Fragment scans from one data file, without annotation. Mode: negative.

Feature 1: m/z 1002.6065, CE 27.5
(78.9591 5)|(152.9958 13)|(171.0065 1)|(227.0323 2)|(245.0439 1)|(255.2331 100)|(256.2366 2)|(483.2732 50)|(484.2761 2)

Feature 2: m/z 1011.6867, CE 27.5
(139.1129 3)|(141.0413 1)|(165.1285 8)|(171.1031 3)|(193.0851 5)|(211.0833 1)|(211.1347 9)|(221.1161 4)|(223.1197 4)|(225.1351 3)|(226.0712 1)|(229.1443 4)|(233.1167 29)|(249.0959 13)|(251.1136 100)|(252.1166 4)|(329.2338 26)|(333.1930 8)|(351.2136 23)|(681.4489 70)|(682.4501 4)

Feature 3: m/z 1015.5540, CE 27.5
(78.9590 7)|(152.9959 12)|(171.0066 1)|(227.0330 1)|(245.0430 1)|(279.2329 100)|(280.2355 3)|(507.2730 58)|(508.2760 2)

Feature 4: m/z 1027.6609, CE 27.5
(113.0974 8)|(171.1024 2)|(237.0441 1)|(239.0614 1)|(241.0761 16)|(251.0594 3)|(253.0757 5)|(255.0919 4)|(257.0716 7)|(265.0759 3)|(267.0917 6)|(268.0634 4)|(269.0710 1)|(296.0938 4)|(297.0667 2)|(328.0840 11)|(329.2340 8)|(349.1700 50)|(367.1807 13)|(409.1899 2)|(411.1682 1)|(435.2047 3)|(439.2018 1)|(441.4985 1)|(697.4219 100)|(698.4254 3)

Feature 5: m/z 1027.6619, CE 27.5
(139.1129 1)|(171.1030 3)|(183.1391 2)|(211.1341 5)|(227.0602 5)|(229.1447 2)|(237.0802 1)|(253.0757 1)|(263.0612 3)|(265.0759 31)|(267.0915 54)|(279.0552 1)|(281.0708 1)|(285.1006 2)|(311.0813 8)|(321.1025 1)|(329.2333 8)|(349.1700 6)|(365.1653 5)|(367.1806 7)|(421.1912 9)|(433.2280 2)|(449.2197 1)|(461.2227 20)|(479.2331 4)|(579.3205 1)|(697.4219 100)|(698.4265 5)

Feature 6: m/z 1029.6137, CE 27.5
(78.9589 3)|(110.9852 3)|(167.0113 1)|(185.0220 3)|(281.2485 100)|(282.2520 3)|(449.2675 35)|(450.2708 1)

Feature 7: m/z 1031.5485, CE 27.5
(78.9590 45)|(96.9696 9)|(150.9802 1)|(152.9960 79)|(171.0065 3)|(223.0017 11)|(241.0122 23)|(259.0220 2)|(281.2488 79)|(282.2520 2)|(315.0491 9)|(353.2013 2)|(597.3057 100)|(598.3094 5)

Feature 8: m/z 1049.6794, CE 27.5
(78.9590 12)|(152.9958 3)|(168.0430 3)|(224.0696 8)|(242.0802 1)|(255.2332 100)|(256.2366 2)|(480.3100 60)|(481.3136 1)|(554.3475 4)

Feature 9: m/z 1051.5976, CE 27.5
(78.9590 12)|(110.9852 10)|(167.0113 11)|(185.0219 3)|(279.2329 100)|(280.2364 3)|(447.2520 55)|(448.2567 2)

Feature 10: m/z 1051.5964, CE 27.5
(78.9590 11)|(110.9854 9)|(167.0115 8)|(185.0221 3)|(279.2331 100)|(280.2366 3)|(447.2522 49)|(448.2550 3)

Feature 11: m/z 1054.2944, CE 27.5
(119.0506 2)|(132.0457 3)|(144.0455 10)|(146.0614 11)|(147.0330 5)|(160.0404 29)|(162.0560 100)|(172.0405 3)|(174.0561 4)|(186.0561 3)|(188.0353 39)|(190.0508 9)|(202.0513 4)|(204.0659 5)|(206.0461 59)|(228.0666 2)|(230.0456 5)|(248.0564 16)|(290.0677 4)|(350.0890 4)|(368.0991 3)|(410.1104 3)|(541.1454 5)|(557.1422 8)|(583.1588 4)|(685.1891 4)|(892.2429 13)|(1054.2979 3)

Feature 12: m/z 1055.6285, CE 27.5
(78.9590 8)|(110.9854 7)|(116.9285 1)|(167.0113 5)|(185.0220 3)|(281.2487 100)|(282.2518 3)|(449.2678 47)|(450.2690 2)

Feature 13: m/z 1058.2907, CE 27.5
(122.0247 7)|(125.0245 7)|(132.0456 7)|(144.0455 16)|(146.0614 11)|(149.0119 43)|(160.0404 42)|(162.0560 100)|(164.0353 16)|(178.0514 5)|(187.0274 8)|(188.0354 71)|(190.0514 9)|(202.0506 4)|(204.0666 6)|(206.0460 77)|(230.0451 10)|(248.0570 19)|(278.0663 4)|(308.0778 7)|(410.1090 21)|(512.1422 13)|(541.1470 10)|(583.1580 5)|(723.1900 13)|(745.2097 9)|(847.2386 7)|(1058.2797 7)

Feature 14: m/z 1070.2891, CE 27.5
(119.0501 2)|(132.0455 3)|(144.0455 8)|(146.0611 5)|(147.0329 5)|(148.0406 2)|(160.0404 26)|(161.0476 3)|(162.0560 100)|(174.0558 3)|(175.0397 2)|(186.0560 4)|(188.0353 38)|(190.0513 8)|(202.0511 4)|(204.0666 6)|(206.0460 62)|(230.0458 6)|(248.0564 15)|(290.0674 5)|(350.0870 5)|(468.1505 7)|(557.1420 14)|(599.1518 4)|(701.1860 4)|(719.1935 3)|(908.2343 11)|(1070.2935 9)

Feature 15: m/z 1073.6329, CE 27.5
(78.9590 15)|(152.9961 3)|(168.0431 4)|(224.0694 10)|(242.0795 2)|(279.2329 100)|(280.2364 3)|(504.3101 67)|(505.3132 3)|(554.3035 4)

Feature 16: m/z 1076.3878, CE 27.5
(75.0088 1)|(83.0138 4)|(85.0294 1)|(107.0139 13)|(108.0219 3)|(113.0244 2)|(123.0453 2)|(125.0244 3)|(134.0374 16)|(136.0166 1)|(149.0609 16)|(151.0038 50)|(164.0116 5)|(165.0194 2)|(169.0143 4)|(174.0324 1)|(177.0194 4)|(196.0016 4)|(199.0404 1)|(201.0193 1)|(242.0589 2)|(257.0822 2)|(286.0482 3)|(301.0721 100)|(302.0760 3)|(337.0773 2)|(639.1577 54)|(640.1613 2)

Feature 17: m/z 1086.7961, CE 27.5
(78.9590 5)|(152.9955 2)|(168.0424 1)|(171.1026 33)|(242.0800 2)|(255.2330 100)|(256.2357 2)|(277.2172 45)|(278.2201 2)|(295.2279 100)|(296.2315 3)|(480.3097 54)|(481.3113 1)|(483.2738 2)|(731.4899 2)|(790.5612 8)

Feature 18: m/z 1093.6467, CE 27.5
(78.9589 21)|(152.9957 5)|(168.0429 4)|(224.0695 12)|(242.0795 2)|(277.2171 100)|(278.2198 2)|(502.2943 85)|(503.2943 2)|(517.2537 1)|(576.3323 4)

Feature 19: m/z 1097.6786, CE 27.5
(78.9590 4)|(152.9958 1)|(168.0430 2)|(224.0695 1)|(242.0797 2)|(279.2329 100)|(280.2363 2)|(504.3101 52)|(505.3135 2)|(578.3466 3)

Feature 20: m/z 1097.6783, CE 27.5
(78.9590 14)|(152.9958 3)|(168.0430 4)|(224.0695 9)|(242.0799 2)|(279.2330 100)|(280.2361 2)|(504.3100 66)|(505.3140 2)|(578.3474 3)

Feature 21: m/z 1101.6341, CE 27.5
(78.9591 5)|(110.9852 5)|(167.0114 3)|(185.0220 3)|(279.2330 100)|(280.2361 3)|(447.2522 42)|(448.2545 2)

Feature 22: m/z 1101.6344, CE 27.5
(78.9590 3)|(110.9852 3)|(167.0113 1)|(185.0219 3)|(279.2329 100)|(280.2363 3)|(447.2521 36)|(448.2557 2)

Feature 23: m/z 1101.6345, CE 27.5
(78.9590 9)|(110.9852 8)|(167.0114 9)|(185.0220 3)|(279.2329 100)|(280.2354 2)|(447.2521 50)|(448.2568 1)

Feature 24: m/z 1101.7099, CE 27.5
(78.9589 12)|(152.9958 3)|(168.0431 3)|(224.0694 9)|(242.0797 2)|(281.2485 100)|(282.2519 2)|(506.3252 62)|(507.3279 2)|(580.3621 3)

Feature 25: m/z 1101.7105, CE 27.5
(78.9590 4)|(152.9956 1)|(168.0434 1)|(224.0696 1)|(242.0799 2)|(281.2487 100)|(282.2521 3)|(506.3255 51)|(507.3287 2)|(580.3624 3)

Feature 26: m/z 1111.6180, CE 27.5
(78.9590 48)|(96.9695 7)|(150.9802 2)|(152.9958 100)|(171.0064 4)|(265.2172 1)|(279.2329 1)|(433.2362 32)|(434.2391 1)

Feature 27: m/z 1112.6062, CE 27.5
(78.9590 39)|(96.9696 9)|(152.9959 55)|(223.0016 3)|(241.0121 28)|(279.2331 67)|(280.2361 2)|(315.0492 7)|(415.2255 1)|(595.2900 100)|(596.2917 5)

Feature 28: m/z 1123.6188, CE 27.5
(78.9590 5)|(110.9852 5)|(167.0113 2)|(185.0219 4)|(277.2173 100)|(278.2203 2)|(445.2363 45)|(446.2391 1)

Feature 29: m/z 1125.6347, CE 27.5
(78.9590 4)|(110.9853 3)|(167.0113 1)|(185.0220 3)|(279.2330 100)|(280.2363 2)|(447.2521 36)

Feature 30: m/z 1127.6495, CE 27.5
(78.9590 12)|(110.9853 9)|(167.0114 9)|(185.0221 2)|(279.2331 100)|(280.2363 3)|(447.2522 52)|(448.2546 1)

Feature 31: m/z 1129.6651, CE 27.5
(78.9590 4)|(110.9854 3)|(185.0221 2)|(281.2487 100)|(282.2505 2)|(449.2678 34)

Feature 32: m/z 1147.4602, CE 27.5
(132.0216 26)|(133.0298 2)|(134.0373 16)|(135.0450 1)|(149.0607 3)|(160.0165 100)|(161.0243 4)|(162.0557 1)|(175.0399 94)|(176.0432 1)|(178.0273 2)|(179.0343 1)|(193.0506 15)|(265.0723 1)|(319.0823 1)|(327.2172 2)|(337.0941 1)|(513.1414 1)|(601.1777 2)|(625.1804 1)|(643.1893 2)|(759.2137 4)|(777.2250 9)|(819.2363 63)|(820.2385 3)

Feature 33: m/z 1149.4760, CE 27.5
(101.0245 1)|(132.0216 27)|(133.0298 2)|(134.0373 14)|(149.0608 3)|(160.0166 100)|(161.0242 4)|(175.0400 97)|(176.0434 1)|(178.0271 2)|(193.0506 13)|(211.1340 1)|(329.2333 4)|(583.1703 1)|(601.1765 1)|(625.1771 1)|(643.1879 4)|(759.2150 7)|(777.2247 4)|(819.2363 56)|(820.2400 4)

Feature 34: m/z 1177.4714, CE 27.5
(105.0344 1)|(132.0216 7)|(133.0294 43)|(134.0374 4)|(135.0451 3)|(160.0164 5)|(161.0243 100)|(162.0275 1)|(175.0398 6)|(179.0348 2)|(193.0503 4)|(671.1837 1)|(805.2204 3)|(847.2304 54)|(848.2341 3)

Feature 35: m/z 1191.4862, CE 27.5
(101.0246 1)|(132.0217 29)|(134.0373 13)|(149.0606 3)|(160.0166 100)|(161.0226 5)|(162.0560 1)|(175.0400 88)|(176.0434 3)|(178.0269 2)|(193.0508 12)|(199.1341 2)|(211.1341 1)|(329.2337 19)|(643.1847 1)|(685.1955 1)|(801.2248 7)|(819.2352 5)|(861.2469 70)|(862.2529 7)|(863.2565 2)

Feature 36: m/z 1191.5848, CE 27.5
(96.9695 10)|(152.9958 52)|(223.0011 2)|(241.0119 32)|(279.2328 72)|(280.2379 2)|(315.0488 8)|(415.2263 2)|(595.2895 100)|(596.2925 4)

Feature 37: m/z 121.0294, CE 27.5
(92.1208 1)|(93.0339 1)|(121.0295 100)

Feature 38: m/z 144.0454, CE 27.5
(92.1171 1)|(116.0505 1)|(144.0455 100)

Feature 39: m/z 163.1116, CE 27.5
(92.8606 18)|(106.9892 20)|(119.0502 34)|(163.1125 100)

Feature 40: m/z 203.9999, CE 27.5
(59.0138 100)|(60.0172 23)|(61.0181 7)|(61.9883 70)|(159.0331 1)|(161.0121 4)|(162.8937 2)

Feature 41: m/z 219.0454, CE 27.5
(90.8726 10)|(92.1230 16)|(149.1808 13)|(181.0721 100)|(201.0882 12)|(206.9057 13)|(219.0451 22)

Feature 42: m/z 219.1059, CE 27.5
(59.0139 100)|(60.0172 1)

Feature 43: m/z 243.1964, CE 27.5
(59.0139 100)|(243.1965 40)

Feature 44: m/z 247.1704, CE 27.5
(220.1711 1)|(247.1706 100)

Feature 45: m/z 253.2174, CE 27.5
(59.0138 2)|(253.2175 100)

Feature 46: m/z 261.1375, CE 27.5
(59.0139 100)|(77.9523 8)|(92.1179 16)|(96.9693 10)|(121.0297 13)|(136.9401 10)|(144.8149 9)|(145.0297 15)|(201.8795 11)|(219.1236 9)|(254.8567 10)|(261.1353 41)

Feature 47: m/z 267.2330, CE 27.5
(143.1031 1)|(149.8662 1)|(267.2331 100)

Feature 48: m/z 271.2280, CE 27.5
(59.0139 100)|(271.2281 57)

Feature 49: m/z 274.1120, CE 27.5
(59.0138 5)|(155.1080 1)|(196.1343 100)|(240.1241 33)|(274.1117 10)

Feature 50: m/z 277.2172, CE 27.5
(140.0734 1)|(178.1247 1)|(277.2172 100)

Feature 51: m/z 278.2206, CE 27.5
(74.0024 1)|(155.9806 1)|(278.2207 100)

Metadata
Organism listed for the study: Zea mays
MS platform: Q Exactive
Title: Reference metabolome of Zea mays, several tissues, redundant spectra removed
